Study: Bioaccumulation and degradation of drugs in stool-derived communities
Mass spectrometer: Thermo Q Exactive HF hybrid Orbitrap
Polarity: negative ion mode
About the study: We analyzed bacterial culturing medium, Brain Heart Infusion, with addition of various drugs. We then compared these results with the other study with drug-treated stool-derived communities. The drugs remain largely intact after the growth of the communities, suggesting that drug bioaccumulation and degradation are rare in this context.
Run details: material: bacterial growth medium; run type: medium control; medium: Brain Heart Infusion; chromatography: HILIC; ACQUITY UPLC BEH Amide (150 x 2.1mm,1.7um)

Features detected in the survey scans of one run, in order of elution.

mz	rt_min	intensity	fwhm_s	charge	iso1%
298.057	1.72	1.4e5	3	-	-
363.029	1.72	1.4e5	3	-	-
502.103	1.72	1.2e5	3	-	-
319.013	1.72	1.2e5	3	-	-
301.012	1.72	1.2e5	7	-	-
313.032	1.72	1.0e5	9	-	-
317.007	1.72	9.5e4	6	-	-
162.067	1.72	9.4e4	3	-	-
488.087	1.73	8.6e5	3	1	20
97.274	1.73	7.4e5	5	-	-
201.026	1.73	6.7e5	3	-	-
97.276	1.73	5.9e5	5	-	-
320.045	1.73	3.4e5	4	-	-
158.020	1.73	3.0e5	3	-	-
257.078	1.73	2.5e5	5	-	-
445.126	1.73	2.2e5	2	-	-
606.135	1.73	2.2e5	3	-	-
483.161	1.73	2.1e5	5	-	-
562.157	1.73	2.0e5	3	-	-
499.149	1.73	2.0e5	2	-	-
283.052	1.73	1.9e5	4	-	-
220.976	1.73	1.8e5	8	-	-
115.014	1.73	1.7e5	3	-	-
236.971	1.73	1.5e5	5	-	-
349.013	1.73	1.4e5	7	-	-
386.109	1.73	1.3e5	4	-	-
295.057	1.73	1.1e5	3	-	-
354.061	1.73	1.1e5	3	-	-
137.986	1.73	1.0e5	3	-	-
157.086	1.73	1.0e5	42	-	-
486.254	1.73	9.9e4	3	-	-
422.109	1.73	9.8e4	3	-	-
77.009	1.73	9.7e4	3	-	-
353.099	1.73	9.7e4	3	-	-
131.045	1.73	6.6e5	3	-	-
281.054	1.73	6.2e5	4	-	-
290.048	1.73	3.1e5	3	-	-
331.013	1.73	2.9e5	5	-	-
110.024	1.73	2.1e5	3	-	-
97.525	1.73	1.5e5	6	-	-
